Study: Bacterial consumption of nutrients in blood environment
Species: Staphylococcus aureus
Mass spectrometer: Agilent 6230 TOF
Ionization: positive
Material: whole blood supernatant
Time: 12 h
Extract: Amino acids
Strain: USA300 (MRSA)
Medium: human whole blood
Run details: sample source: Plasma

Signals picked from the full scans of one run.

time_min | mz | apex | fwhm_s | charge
1.54 | 130.159 | 1.3e7 | 12 | 1
1.54 | 367.242 | 8.2e5 | 12 | 1
1.54 | 171.187 | 7.4e5 | 12 | 1
1.54 | 426.362 | 5.1e5 | 5 | 1
1.54 | 188.203 | 2.7e5 | 11 | -
1.54 | 448.345 | 1.5e5 | 5 | 1
1.54 | 192.035 | 1.4e5 | 10 | 1
1.54 | 428.376 | 1.3e5 | 5 | -
1.54 | 261.129 | 9.8e4 | 6 | 1
1.54 | 273.171 | 7.9e4 | 7 | -
1.54 | 411.051 | 6.4e4 | 8 | -
1.54 | 354.230 | 5.8e4 | 14 | -
1.54 | 450.359 | 5.5e4 | 4 | -
1.54 | 368.429 | 5.4e4 | 6 | 1
1.54 | 272.262 | 5.2e4 | 9 | -
1.54 | 227.098 | 5.0e4 | 5 | -
1.54 | 57.070 | 4.2e4 | 44 | -
1.56 | 400.346 | 2.6e5 | 6 | 1
1.56 | 424.347 | 2.3e5 | 5 | 1
1.56 | 144.983 | 2.1e5 | 8 | 1
1.56 | 186.223 | 1.6e5 | 13 | 1
1.56 | 328.289 | 1.0e5 | 9 | 1
1.56 | 549.082 | 6.1e4 | 10 | 1
1.56 | 202.219 | 4.5e4 | 10 | -
1.57 | 107.106 | 7.7e4 | 37 | -
1.57 | 116.070 | 6.0e4 | 39 | -
1.57 | 644.566 | 4.4e4 | 12 | 1
1.59 | 88.076 | 5.6e5 | 38 | -
1.59 | 415.046 | 1.2e5 | 13 | 1
1.59 | 471.109 | 1.1e5 | 14 | 1
1.59 | 145.022 | 6.1e4 | 7 | -
1.59 | 496.306 | 4.4e4 | 15 | 1
1.61 | 157.027 | 9.2e5 | 12 | 1
1.61 | 98.984 | 6.3e5 | 12 | -
1.61 | 120.107 | 1.7e5 | 36 | -
1.61 | 215.071 | 1.4e5 | 11 | 1
1.61 | 198.055 | 1.3e5 | 13 | -
1.61 | 159.044 | 8.3e4 | 12 | -
1.61 | 140.012 | 6.9e4 | 12 | -
1.61 | 217.092 | 5.2e4 | 9 | -
1.62 | 114.091 | 6.6e5 | 7 | -
1.62 | 129.102 | 2.0e5 | 11 | -
1.62 | 172.134 | 1.8e5 | 6 | -
1.62 | 155.119 | 1.0e5 | 7 | -
1.62 | 106.090 | 9.3e4 | 39 | -
1.62 | 115.121 | 8.1e4 | 13 | -
1.62 | 74.060 | 7.6e4 | 11 | -
1.62 | 132.100 | 5.4e4 | 31 | -
1.62 | 148.099 | 4.3e4 | 9 | -
1.64 | 104.070 | 2.5e5 | 7 | -
1.64 | 383.150 | 1.9e5 | 19 | 1
1.64 | 197.131 | 1.8e5 | 7 | -
1.64 | 75.096 | 9.4e4 | 8 | -
1.64 | 87.056 | 6.5e4 | 7 | -
1.64 | 255.173 | 4.4e4 | 7 | 1
1.66 | 74.097 | 1.2e6 | 12 | -
1.66 | 195.091 | 1.8e5 | 6 | 1
1.66 | 228.136 | 5.2e4 | 6 | -
1.66 | 132.134 | 4.2e4 | 8 | -
1.67 | 101.073 | 8.7e5 | 38 | -
1.67 | 181.072 | 4.6e4 | 7 | -
1.69 | 60.046 | 5.5e6 | 39 | -
1.69 | 118.088 | 2.5e6 | 39 | -
1.69 | 227.101 | 7.7e4 | 9 | -
1.69 | 189.089 | 5.8e4 | 7 | -
1.71 | 409.187 | 1.5e5 | 8 | 1
1.71 | 353.124 | 1.3e5 | 8 | 1
1.71 | 169.037 | 1.1e5 | 7 | 1
1.71 | 466.114 | 5.0e4 | 13 | 1
1.72 | 455.217 | 2.4e5 | 5 | 1
1.72 | 109.075 | 7.9e4 | 5 | -
1.72 | 378.195 | 4.9e4 | 5 | 1
1.72 | 410.052 | 4.3e4 | 12 | -
1.82 | 409.175 | 1.2e5 | 4 | -
1.87 | 367.239 | 1.6e5 | 5 | 1
1.91 | 60.043 | 2.6e6 | 5 | -
1.91 | 118.085 | 1.1e6 | 5 | -
1.91 | 117.091 | 1.1e6 | 5 | -
1.91 | 157.025 | 5.3e5 | 5 | 1
1.91 | 74.094 | 4.2e5 | 5 | -
1.91 | 101.070 | 3.9e5 | 5 | -
1.91 | 98.982 | 3.5e5 | 5 | -
1.91 | 383.147 | 1.8e5 | 5 | -
1.91 | 353.122 | 1.3e5 | 5 | 1
1.91 | 338.343 | 9.8e4 | 5 | 1
1.91 | 88.074 | 8.9e4 | 5 | -
1.91 | 84.079 | 7.7e4 | 5 | -
1.91 | 652.248 | 6.0e4 | 12 | 1
1.91 | 109.074 | 5.0e4 | 5 | -
1.91 | 133.094 | 4.8e4 | 5 | -
1.91 | 466.112 | 4.4e4 | 5 | 1
1.91 | 282.280 | 4.4e4 | 5 | 1
1.91 | 75.043 | 4.3e4 | 5 | -
1.92 | 455.215 | 2.1e5 | 5 | 1
1.92 | 409.184 | 1.5e5 | 5 | 1
1.92 | 105.041 | 1.1e5 | 5 | 1
1.92 | 64.014 | 6.7e4 | 5 | -
1.92 | 539.210 | 6.5e4 | 6 | 1
1.97 | 160.098 | 1.0e5 | 6 | -
1.99 | 61.030 | 1.3e7 | 6 | 1
